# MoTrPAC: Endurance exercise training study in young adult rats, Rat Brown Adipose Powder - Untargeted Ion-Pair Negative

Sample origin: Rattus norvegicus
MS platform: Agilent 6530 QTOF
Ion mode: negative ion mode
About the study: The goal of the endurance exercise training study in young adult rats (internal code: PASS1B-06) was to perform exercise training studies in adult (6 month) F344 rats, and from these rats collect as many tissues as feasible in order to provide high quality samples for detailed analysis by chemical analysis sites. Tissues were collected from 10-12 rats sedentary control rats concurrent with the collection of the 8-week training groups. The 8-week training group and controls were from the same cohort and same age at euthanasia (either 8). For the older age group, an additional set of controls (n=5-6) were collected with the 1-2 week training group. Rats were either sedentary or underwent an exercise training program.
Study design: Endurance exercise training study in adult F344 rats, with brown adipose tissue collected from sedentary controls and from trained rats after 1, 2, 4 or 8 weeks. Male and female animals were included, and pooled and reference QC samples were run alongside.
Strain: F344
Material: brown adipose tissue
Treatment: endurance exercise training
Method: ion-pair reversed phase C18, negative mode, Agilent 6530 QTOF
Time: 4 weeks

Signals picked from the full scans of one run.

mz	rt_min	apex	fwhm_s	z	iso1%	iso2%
1072.005	14.39	3.2e3	35	-	-	-
560.258	14.39	3.2e3	10	-	-	-
1186.013	14.39	3.1e3	39	-	-	-
1096.004	14.39	3.1e3	33	-	-	-
1160.008	14.39	3.1e3	21	-	-	-
1092.006	14.39	3.1e3	37	-	-	-
774.982	14.39	3.0e3	5	-	-	-
1174.007	14.39	2.9e3	35	-	-	-
1066.004	14.39	2.9e3	37	-	-	-
995.992	14.39	2.8e3	33	1	85	-
993.997	14.39	2.6e3	38	-	-	-
1003.999	14.39	2.5e3	42	-	-	-
1112.996	14.39	2.5e3	20	-	-	-
988.981	14.39	2.3e3	16	-	-	-
967.992	14.39	2.2e3	11	-	-	-
350.111	14.40	8.2e3	4	-	-	-
389.293	14.40	6.5e3	34	1	41	-
572.292	14.40	5.1e3	27	-	-	-
435.085	14.40	4.6e3	4	-	-	-
1140.007	14.40	3.4e3	37	-	-	-
1040.000	14.40	3.3e3	32	-	-	-
1013.995	14.40	3.1e3	22	-	-	-
1190.014	14.40	3.1e3	37	-	-	-
1130.015	14.40	3.1e3	41	-	-	-
1074.006	14.40	2.9e3	35	-	-	-
1150.015	14.40	2.9e3	24	-	-	-
1100.007	14.40	2.9e3	38	-	-	-
1170.012	14.40	2.8e3	29	-	-	-
1184.008	14.40	2.7e3	38	-	-	-
1036.005	14.40	2.7e3	37	-	-	-
859.963	14.40	2.6e3	6	-	-	-
941.996	14.40	2.5e3	31	-	-	-
972.989	14.40	2.4e3	10	-	-	-
1016.990	14.40	2.2e3	23	-	-	-
309.142	14.42	5.4e3	14	1	24	-
440.143	14.42	5.3e3	5	-	-	-
567.295	14.42	4.8e3	6	-	-	-
980.983	14.42	3.9e3	35	1	67	-
1168.012	14.42	3.6e3	28	-	-	-
1142.006	14.42	3.4e3	35	-	-	-
1124.002	14.42	3.4e3	34	-	-	-
973.998	14.42	3.4e3	26	-	-	-
1084.003	14.42	3.2e3	35	-	-	-
1060.000	14.42	3.2e3	17	-	-	-
1116.006	14.42	3.2e3	36	-	-	-
1188.013	14.42	3.1e3	32	-	-	-
1102.005	14.42	3.1e3	33	-	-	-
1046.002	14.42	3.0e3	34	-	-	-
1018.274	14.42	3.0e3	7	1	39	-
1088.008	14.42	2.9e3	31	-	-	-
1026.001	14.42	2.9e3	34	-	-	-
1001.997	14.42	2.7e3	28	-	-	-
1078.002	14.42	2.7e3	34	-	-	-
975.996	14.42	2.5e3	36	-	-	-
1006.004	14.42	2.4e3	29	-	-	-
503.297	14.44	7.0e3	5	-	-	-
544.261	14.44	4.9e3	33	1	38	33
280.146	14.44	4.8e3	23	-	-	-
1064.001	14.44	3.6e3	33	-	-	-
977.978	14.44	3.3e3	6	-	-	-
1042.003	14.44	3.3e3	33	-	-	-
1156.008	14.44	3.2e3	38	-	-	-
1068.007	14.44	3.1e3	31	-	-	-
1024.001	14.44	3.0e3	34	-	-	-
1118.009	14.44	3.0e3	38	-	-	-
566.287	14.44	2.9e3	4	-	-	-
1019.995	14.44	2.9e3	18	-	-	-
1008.001	14.44	2.8e3	33	1	78	97
1016.001	14.44	2.8e3	32	-	-	-
961.997	14.44	2.6e3	21	1	80	85
939.999	14.44	2.2e3	28	-	-	-
948.238	14.45	7.8e3	7	1	34	-
976.946	14.45	7.4e3	11	-	-	-
1042.142	14.45	4.6e3	8	-	-	-
712.196	14.45	4.6e3	6	1	30	-
1076.010	14.45	3.5e3	23	-	-	-
1148.008	14.45	3.5e3	37	-	-	-
882.144	14.45	3.3e3	4	-	-	-
1178.010	14.45	2.9e3	37	-	-	-
1126.007	14.45	2.9e3	28	-	-	-
1128.011	14.45	2.8e3	41	-	-	-
987.998	14.45	2.7e3	38	-	-	-
1058.002	14.45	2.6e3	30	-	-	-
1000.000	14.45	2.5e3	36	-	-	-
1137.023	14.45	2.5e3	6	1	109	-
1062.975	14.45	2.4e3	9	-	-	-
360.134	14.45	2.2e3	6	-	-	-
891.965	14.47	1.0e4	11	1	25	23
503.361	14.47	1.0e4	5	1	32	-
542.250	14.47	9.4e3	5	1	48	-
979.979	14.47	9.0e3	35	-	-	-
787.220	14.47	7.6e3	7	1	39	-
251.192	14.47	7.6e3	6	-	-	-
872.194	14.47	6.3e3	7	1	38	20
702.246	14.47	6.2e3	7	1	47	-
755.422	14.47	5.7e3	5	1	59	-
617.271	14.47	5.6e3	7	1	57	28
595.291	14.47	5.3e3	7	1	41	-
379.142	14.47	5.2e3	8	-	-	-
797.170	14.47	3.7e3	5	-	-	-
777.405	14.47	3.6e3	4	-	-	-
1120.005	14.47	3.1e3	32	-	-	-
947.352	14.47	2.8e3	4	-	-	-
1114.006	14.47	2.6e3	37	-	-	-
957.997	14.47	2.5e3	34	-	-	-
648.313	14.47	2.4e3	4	-	-	-
967.118	14.47	2.4e3	5	-	-	-
1052.094	14.47	2.4e3	7	-	-	-
586.309	14.47	2.3e3	12	-	-	-
1061.912	14.49	6.5e3	9	-	-	-
957.167	14.49	5.5e3	7	1	35	-
1146.887	14.49	5.1e3	11	-	-	-
496.292	14.49	4.8e3	24	-	-	-
494.279	14.49	4.0e3	16	-	-	-
1127.115	14.49	3.9e3	8	1	54	-
494.311	14.49	3.7e3	20	-	-	-
1048.005	14.49	2.9e3	37	-	-	-
1028.000	14.49	2.9e3	31	-	-	-
965.996	14.49	2.5e3	33	-	-	-
1070.000	14.49	2.5e3	20	-	-	-
959.993	14.49	2.4e3	15	-	-	-
570.312	14.49	2.4e3	11	-	-	-
794.923	14.50	6.5e3	5	-	-	-
983.965	14.50	5.3e3	39	-	-	-
1061.987	14.50	3.3e3	13	-	-	-
1166.013	14.50	3.0e3	43	-	-	-
1198.015	14.50	2.9e3	27	-	-	-
570.307	14.50	2.5e3	21	-	-	-
214.173	14.50	2.2e3	19	-	-	-
1158.005	14.52	3.2e3	31	-	-	-
985.996	14.52	2.8e3	29	-	-	-
1164.004	14.52	2.5e3	9	-	-	-
969.990	14.52	2.4e3	18	-	-	-
1011.994	14.52	2.4e3	13	-	-	-
291.186	14.54	4.6e3	5	-	-	-
1066.277	14.54	2.9e3	5	-	-	-
955.997	14.54	2.5e3	34	-	-	-
388.231	14.55	1.0e4	4	-	-	-
1044.293	14.55	8.6e3	8	1	50	20
132.920	14.55	4.8e3	61	-	-	-
1081.994	14.55	2.4e3	11	-	-	-
1138.992	14.55	2.3e3	13	-	-	-
564.294	14.57	1.1e4	6	-	-	-
501.301	14.57	2.8e3	4	-	-	-
756.223	14.57	2.5e3	4	-	-	-
671.248	14.57	2.5e3	4	-	-	-
283.228	14.59	6.7e3	5	-	-	-
974.255	14.59	4.6e3	8	1	51	-
283.251	14.59	3.4e3	9	-	-	-
683.233	14.59	3.1e3	5	-	-	-
498.325	14.59	2.8e3	9	-	-	-
529.316	14.60	5.5e3	5	-	-	-
1160.917	14.60	3.3e3	9	-	-	-
592.308	14.60	2.8e3	6	-	-	-
768.212	14.60	2.3e3	7	-	-	-
1075.956	14.62	4.2e3	11	-	-	-
937.383	14.62	3.4e3	7	1	64	-
1028.104	14.62	2.4e3	4	-	-	-
943.128	14.62	2.3e3	5	-	-	-
767.427	14.64	7.6e3	5	1	45	-
280.152	14.64	6.5e3	17	-	-	-
688.205	14.64	6.4e3	5	-	-	-
567.086	14.64	6.1e3	6	-	-	-
773.179	14.64	5.7e3	6	-	-	-
754.502	14.64	4.3e3	5	-	-	-
543.350	14.64	4.0e3	5	-	-	-
433.280	14.64	3.7e3	4	-	-	-
1022.353	14.64	3.1e3	7	-	-	-
1107.325	14.64	2.9e3	5	-	-	-
143.986	14.64	2.8e3	36	-	-	-
852.403	14.64	2.7e3	5	-	-	-
161.088	14.64	2.6e3	4	-	-	-
906.984	14.64	2.6e3	14	1	84	-
822.008	14.64	2.4e3	10	1	54	-
565.311	14.64	2.3e3	5	-	-	-
979.998	14.65	7.2e3	8	-	-	-
505.335	14.65	6.9e3	9	-	-	-
844.925	14.65	5.1e3	4	-	-	-
363.179	14.65	4.4e3	5	-	-	-
141.012	14.65	3.2e3	43	-	-	-
297.235	14.65	2.3e3	9	-	-	-
557.411	14.67	7.1e3	4	-	-	-
730.595	14.67	2.7e3	11	-	-	-
554.437	14.67	2.5e3	4	-	-	-
752.473	14.67	2.4e3	4	-	-	-
303.159	14.69	3.7e3	5	-	-	-
494.320	14.69	3.6e3	8	-	-	-
612.367	14.69	2.7e3	7	-	-	-
402.289	14.69	2.3e3	5	-	-	-
611.300	14.69	2.2e3	4	-	-	-
353.193	14.70	1.1e4	5	-	-	-
821.017	14.70	1.1e4	8	-	-	-
199.166	14.70	1.1e4	4	-	-	-
900.237	14.70	1.1e4	8	1	46	-
905.992	14.70	8.6e3	8	1	26	-
1000.284	14.70	7.1e3	5	-	-	-
824.535	14.70	6.7e3	7	1	49	-
816.264	14.70	6.2e3	7	1	47	-
1070.193	14.70	5.6e3	8	-	-	-
1155.161	14.70	4.3e3	8	-	-	-
